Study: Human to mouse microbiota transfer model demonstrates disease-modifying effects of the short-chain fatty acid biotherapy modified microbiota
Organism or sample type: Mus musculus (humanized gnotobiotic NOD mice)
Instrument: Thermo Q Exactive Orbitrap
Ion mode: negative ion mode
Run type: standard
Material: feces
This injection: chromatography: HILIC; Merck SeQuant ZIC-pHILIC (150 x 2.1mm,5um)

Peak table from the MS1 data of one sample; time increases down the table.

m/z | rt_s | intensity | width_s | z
347.8594 | 1582 | 3.7e4 | 48 | -
455.7943 | 1583 | 6.0e4 | 73 | -
299.8574 | 1583 | 4.8e4 | 62 | -
427.8114 | 1584 | 3.9e4 | 33 | -
413.8082 | 1584 | 3.8e4 | 71 | -
272.8644 | 1585 | 4.0e4 | 129 | -
340.8729 | 1586 | 4.8e4 | 59 | -
116.9504 | 1586 | 3.7e4 | 420 | -
302.8658 | 1587 | 1.6e5 | 177 | -
458.8040 | 1587 | 9.1e4 | 101 | -
562.7543 | 1587 | 3.3e4 | 35 | -
480.7946 | 1587 | 3.1e4 | 37 | -
634.7333 | 1587 | 3.1e4 | 14 | -
355.8479 | 1588 | 1.6e5 | 359 | -
94.9642 | 1588 | 1.1e5 | 417 | -
178.9509 | 1588 | 7.7e4 | 365 | -
435.7984 | 1588 | 5.0e4 | 89 | -
367.8391 | 1589 | 3.2e4 | 46 | -
200.9328 | 1591 | 7.1e4 | 296 | -
188.9540 | 1591 | 3.7e4 | 176 | -
90.9809 | 1591 | 3.1e4 | 6 | -
511.7856 | 1595 | 6.2e4 | 39 | -
372.8682 | 1596 | 3.0e4 | 46 | -
335.8518 | 1597 | 2.2e5 | 161 | -
94.9928 | 1597 | 1.1e5 | 17 | -
558.7489 | 1597 | 3.9e4 | 87 | -
385.8250 | 1599 | 1.0e5 | 137 | -
508.7765 | 1599 | 6.0e4 | 99 | -
323.8601 | 1599 | 3.6e4 | 20 | -
90.9614 | 1599 | 3.2e4 | 24 | -
572.7549 | 1599 | 3.1e4 | 59 | -
352.8393 | 1600 | 8.2e4 | 96 | -
438.8072 | 1600 | 8.4e4 | 118 | -
160.9359 | 1600 | 4.7e4 | 401 | -
274.8866 | 1600 | 3.7e4 | 23 | -
296.8844 | 1603 | 2.1e5 | 350 | -
362.8547 | 1603 | 1.8e5 | 449 | -
441.8159 | 1603 | 1.0e5 | 66 | -
375.8452 | 1603 | 4.6e4 | 52 | -
196.9356 | 1604 | 1.2e5 | 447 | -
411.8388 | 1604 | 9.8e4 | 49 | -
93.0093 | 1604 | 3.4e4 | 25 | -
287.8747 | 1604 | 3.3e4 | 25 | -
354.8348 | 1604 | 3.1e4 | 70 | -
99.0199 | 1605 | 1.7e5 | 84 | -
405.8216 | 1606 | 1.0e5 | 94 | -
396.8234 | 1606 | 5.6e4 | 139 | -
611.7322 | 1606 | 3.5e4 | 31 | -
92.9673 | 1606 | 3.3e4 | 288 | -
494.7986 | 1607 | 1.3e5 | 72 | -
488.7808 | 1607 | 5.5e4 | 118 | -
561.7587 | 1607 | 4.2e4 | 43 | -
306.3762 | 1607 | 3.3e4 | 15 | -
286.3797 | 1607 | 3.1e4 | 27 | -
380.8493 | 1609 | 4.5e4 | 24 | -
378.8525 | 1609 | 3.9e4 | 44 | -
552.7578 | 1609 | 3.7e4 | 45 | -
634.7355 | 1609 | 3.6e4 | 26 | -
499.7759 | 1609 | 3.3e4 | 77 | -
90.9654 | 1610 | 3.1e4 | 18 | -
647.7265 | 1611 | 3.1e4 | 17 | -
464.8205 | 1612 | 4.9e4 | 26 | -
614.7402 | 1613 | 3.4e4 | 23 | -
500.8163 | 1614 | 6.4e4 | 41 | -
564.7676 | 1614 | 4.4e4 | 38 | -
597.7526 | 1614 | 3.7e4 | 33 | -
133.0183 | 1615 | 3.4e4 | 99 | -
617.7515 | 1615 | 3.2e4 | 25 | -
291.8954 | 1616 | 1.0e5 | 34 | -
369.8514 | 1616 | 5.0e4 | 22 | -
344.8762 | 1616 | 4.0e4 | 17 | -
408.8302 | 1617 | 1.1e5 | 106 | -
461.8122 | 1617 | 1.0e5 | 30 | -
594.7452 | 1617 | 5.0e4 | 64 | -
502.7859 | 1617 | 3.7e4 | 44 | -
358.8564 | 1618 | 1.8e5 | 70 | -
391.8424 | 1618 | 1.2e5 | 51 | -
453.8283 | 1618 | 5.1e4 | 36 | -
402.8397 | 1618 | 4.0e4 | 31 | -
289.3883 | 1618 | 3.9e4 | 39 | -
472.8078 | 1618 | 3.7e4 | 28 | -
600.7601 | 1619 | 4.0e4 | 25 | -
497.8065 | 1619 | 4.0e4 | 26 | -
522.7818 | 1619 | 3.6e4 | 54 | -
428.8267 | 1620 | 1.5e5 | 261 | -
94.9928 | 1620 | 1.2e5 | 16 | -
361.8650 | 1620 | 9.7e4 | 35 | -
400.8671 | 1620 | 5.8e4 | 19 | -
514.7942 | 1620 | 5.1e4 | 30 | -
414.8460 | 1620 | 4.4e4 | 23 | -
534.7894 | 1620 | 3.6e4 | 51 | -
325.8744 | 1621 | 3.4e4 | 41 | -
280.8731 | 1623 | 6.8e4 | 7 | -
96.0090 | 1624 | 1.7e5 | 55 | -
127.0148 | 1624 | 8.2e4 | 32 | -
174.9091 | 1624 | 6.8e4 | 8 | -
100.0039 | 1625 | 1.9e5 | 49 | -
142.9171 | 1625 | 1.5e5 | 18 | -
112.0039 | 1625 | 1.4e5 | 11 | -
140.9192 | 1625 | 1.3e5 | 25 | -
139.0148 | 1625 | 8.7e4 | 12 | -
153.0305 | 1625 | 7.7e4 | 42 | -
130.0144 | 1625 | 6.5e4 | 49 | -
240.8808 | 1625 | 5.1e4 | 9 | -
121.9439 | 1625 | 4.6e4 | 10 | -
145.9707 | 1625 | 4.5e4 | 7 | -
157.9762 | 1625 | 4.4e4 | 11 | -
165.8944 | 1625 | 3.6e4 | 5 | -
101.9807 | 1626 | 7.0e4 | 10 | -
87.0086 | 1626 | 5.0e4 | 50 | -
246.8980 | 1626 | 3.7e4 | 5 | -
247.9897 | 1626 | 3.6e4 | 6 | -
214.9018 | 1626 | 3.3e4 | 5 | -
168.9485 | 1627 | 2.0e5 | 9 | -
356.1712 | 1627 | 1.1e5 | 10 | 1
102.9898 | 1627 | 3.2e4 | 9 | -
190.8945 | 1627 | 1.8e5 | 7 | -
92.0252 | 1627 | 1.5e5 | 8 | -
119.9468 | 1627 | 1.3e5 | 9 | -
128.0352 | 1627 | 1.2e5 | 80 | -
102.0196 | 1627 | 1.2e5 | 14 | -
134.8946 | 1627 | 1.1e5 | 10 | -
180.9261 | 1627 | 9.2e4 | 9 | -
144.0301 | 1627 | 8.3e4 | 37 | -
130.9571 | 1627 | 7.2e4 | 8 | -
180.0413 | 1627 | 6.9e4 | 22 | -
156.9082 | 1627 | 6.9e4 | 9 | -
103.0036 | 1627 | 6.6e4 | 48 | -
126.0196 | 1627 | 6.3e4 | 21 | -
117.0305 | 1627 | 5.9e4 | 15 | -
161.0122 | 1627 | 5.7e4 | 7 | -
197.8079 | 1627 | 5.4e4 | 6 | -
85.0042 | 1627 | 5.4e4 | 10 | -
329.1523 | 1627 | 5.2e4 | 8 | -
88.0039 | 1627 | 5.1e4 | 23 | -
130.0509 | 1627 | 5.1e4 | 15 | -
133.0869 | 1627 | 4.9e4 | 13 | -
132.0664 | 1627 | 4.8e4 | 8 | -
142.0257 | 1627 | 4.8e4 | 35 | -
90.0195 | 1627 | 4.4e4 | 37 | -
140.9336 | 1627 | 3.9e4 | 8 | -
120.9487 | 1627 | 3.7e4 | 8 | -
112.0152 | 1627 | 3.6e4 | 16 | -
184.9942 | 1627 | 3.5e4 | 6 | -
220.9709 | 1627 | 3.5e4 | 7 | -
158.1267 | 1627 | 3.4e4 | 17 | -
192.0262 | 1627 | 3.3e4 | 5 | -
94.9250 | 1627 | 3.0e4 | 6 | -
140.9131 | 1627 | 3.0e4 | 5 | -
286.0787 | 1628 | 1.8e5 | 11 | -
141.0305 | 1628 | 1.6e5 | 23 | -
123.0200 | 1628 | 1.4e5 | 12 | -
86.0246 | 1628 | 1.3e5 | 15 | -
129.0304 | 1628 | 1.3e5 | 14 | -
119.0250 | 1628 | 1.2e5 | 14 | -
118.9516 | 1628 | 1.1e5 | 11 | -
237.9497 | 1628 | 1.1e5 | 10 | -
150.0308 | 1628 | 1.1e5 | 14 | -
126.0559 | 1628 | 1.0e5 | 12 | -
112.0403 | 1628 | 1.0e5 | 12 | -
143.0460 | 1628 | 9.2e4 | 15 | -
391.9077 | 1628 | 7.8e4 | 8 | -
108.9373 | 1628 | 7.5e4 | 10 | -
168.0416 | 1628 | 7.2e4 | 21 | -
170.0570 | 1628 | 6.0e4 | 14 | -
215.0422 | 1628 | 5.6e4 | 13 | -
156.0414 | 1628 | 5.5e4 | 25 | -
195.8108 | 1628 | 4.9e4 | 4 | -
158.9441 | 1628 | 4.9e4 | 9 | -
154.0257 | 1628 | 4.9e4 | 10 | -
153.0669 | 1628 | 4.8e4 | 18 | -
328.1548 | 1628 | 4.5e4 | 15 | -
157.0617 | 1628 | 4.1e4 | 13 | -
128.0464 | 1628 | 4.0e4 | 8 | -
166.0259 | 1628 | 3.9e4 | 13 | -
92.9280 | 1628 | 3.8e4 | 8 | -
144.0665 | 1628 | 3.6e4 | 9 | -
136.8917 | 1628 | 3.6e4 | 9 | -
132.0302 | 1628 | 3.5e4 | 18 | -
131.0460 | 1628 | 3.4e4 | 15 | -
177.0071 | 1628 | 3.4e4 | 6 | -
242.1758 | 1628 | 3.2e4 | 10 | -
202.0384 | 1628 | 3.1e4 | 6 | -
236.9527 | 1629 | 2.0e5 | 9 | -
294.1345 | 1629 | 1.6e5 | 10 | -
150.9379 | 1629 | 1.5e5 | 11 | -
160.8420 | 1629 | 1.2e5 | 8 | -
162.8390 | 1629 | 1.2e5 | 6 | -
176.9291 | 1629 | 9.1e4 | 8 | -
155.0461 | 1629 | 7.8e4 | 13 | -
188.9656 | 1629 | 7.1e4 | 9 | -
255.8221 | 1629 | 6.5e4 | 4 | -
233.9241 | 1629 | 6.4e4 | 8 | -
192.1154 | 1629 | 6.4e4 | 7 | -
257.8189 | 1629 | 6.1e4 | 5 | -
118.0509 | 1629 | 5.1e4 | 8 | -
115.0036 | 1629 | 4.4e4 | 10 | -
162.0307 | 1629 | 4.2e4 | 18 | -
119.0351 | 1629 | 4.0e4 | 55 | -
224.1653 | 1629 | 3.9e4 | 12 | -
